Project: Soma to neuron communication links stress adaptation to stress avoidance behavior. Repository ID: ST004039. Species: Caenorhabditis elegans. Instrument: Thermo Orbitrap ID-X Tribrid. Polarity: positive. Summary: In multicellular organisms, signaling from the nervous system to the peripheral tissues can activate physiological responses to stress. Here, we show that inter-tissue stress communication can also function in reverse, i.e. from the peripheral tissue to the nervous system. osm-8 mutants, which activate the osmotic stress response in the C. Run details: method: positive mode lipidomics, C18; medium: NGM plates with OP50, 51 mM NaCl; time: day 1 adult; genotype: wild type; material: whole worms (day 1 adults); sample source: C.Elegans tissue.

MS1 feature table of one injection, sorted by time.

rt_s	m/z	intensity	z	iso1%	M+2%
279	742.5031	3.0e5	1	37	-
279	561.4179	2.8e5	-	-	-
279	532.3661	2.8e5	-	-	-
281	902.3941	1.3e6	1	63	17
281	885.3670	4.0e5	1	65	-
281	930.4255	4.0e5	1	64	-
281	813.5470	3.7e5	-	-	-
282	802.5594	4.6e5	1	50	-
284	456.4047	5.8e5	1	30	-
284	786.5281	2.6e5	-	-	-
285	775.5311	2.2e5	-	-	-
287	818.5330	1.7e6	1	57	-
287	672.7666	9.5e5	-	-	-
287	404.2642	4.3e5	-	-	-
287	457.2867	2.8e5	-	-	-
287	823.5682	2.3e5	-	-	-
288	923.5708	2.1e6	2	113	-
288	798.5279	1.9e6	1	46	-
288	780.5171	1.0e6	1	47	-
288	616.0499	7.1e5	3	143	-
288	462.2893	2.3e5	-	-	-
290	840.5162	7.5e5	1	53	-
290	816.5747	5.8e5	-	-	-
290	676.9332	5.5e5	2	65	-
290	708.9530	4.2e5	2	85	-
290	1352.8596	3.4e5	1	84	-
290	1416.8992	2.3e5	-	-	-
291	630.4127	3.7e5	-	-	-
291	820.5111	3.4e5	1	59	-
291	762.5279	3.1e5	1	43	-
291	339.1413	2.9e5	-	-	-
291	341.1569	2.6e5	-	-	-
291	415.1939	2.1e5	-	-	-
291	327.1413	2.1e5	-	-	-
293	592.3598	9.0e5	2	53	-
293	832.5697	8.9e5	1	60	19
293	1183.7129	8.7e5	1	78	52
293	328.3209	3.8e5	-	-	-
293	858.5494	3.4e5	-	-	-
293	385.1833	3.1e5	-	-	-
293	329.1569	2.7e5	-	-	-
293	397.1832	2.7e5	-	-	-
293	864.5147	2.6e5	1	55	-
293	295.1151	2.5e5	-	-	-
293	267.1591	2.4e5	-	-	-
293	394.2434	2.1e5	-	-	-
293	441.2093	2.1e5	-	-	-
293	439.2298	2.1e5	-	-	-
293	357.1520	2.0e5	-	-	-
293	369.1883	2.0e5	-	-	-
293	323.1464	2.0e5	-	-	-
293	353.1570	1.9e5	-	-	-
293	383.1677	1.9e5	-	-	-
294	521.2906	1.1e6	1	28	61
294	380.2278	4.5e5	-	-	-
294	449.3374	3.2e5	1	33	-
294	485.3140	2.5e5	-	-	-
294	417.2899	2.4e5	-	-	-
294	399.1989	2.1e5	-	-	-
294	381.1884	1.9e5	-	-	-
296	379.3182	1.8e6	1	22	-
296	279.3046	1.0e6	-	-	-
296	402.3941	9.4e5	1	25	-
296	357.3363	9.4e5	-	-	-
296	552.4024	7.1e5	1	29	-
296	297.3152	5.5e5	-	-	-
296	339.3257	5.3e5	-	-	-
296	455.3343	3.5e5	-	-	-
296	413.3050	3.4e5	-	-	-
296	436.2539	3.3e5	-	-	-
297	862.5590	1.4e6	1	54	-
297	295.2995	9.2e5	1	20	-
297	355.3207	3.7e5	-	-	-
297	400.3784	3.7e5	-	-	-
297	788.5436	3.5e5	-	-	-
297	884.5401	2.3e5	-	-	-
299	284.2948	7.9e5	-	-	-
299	360.2321	7.0e5	-	-	-
299	774.5278	4.3e5	-	-	-
299	334.2224	3.4e5	-	-	-
299	395.3883	2.4e5	-	-	-
299	494.2959	2.1e5	-	-	-
300	817.5784	3.2e5	-	-	-
300	413.3738	2.2e5	-	-	-
300	756.5172	2.0e5	1	42	-
300	764.5064	1.9e5	-	-	-
302	480.3448	1.1e6	1	27	-
302	412.4149	4.9e5	-	-	-
303	800.5436	8.6e5	1	51	-
303	790.5227	4.2e5	1	37	-
303	458.3264	2.3e5	-	-	-
303	789.5469	2.1e5	-	-	-
303	770.5330	1.9e5	1	48	-
305	432.3318	3.9e5	-	-	-
305	529.3441	3.6e5	-	-	-
307	510.3553	2.6e6	1	28	-
307	399.3256	3.0e5	-	-	-
308	482.3605	7.5e5	-	-	-
308	816.5013	2.1e5	-	-	-
310	814.5593	1.6e6	1	48	-
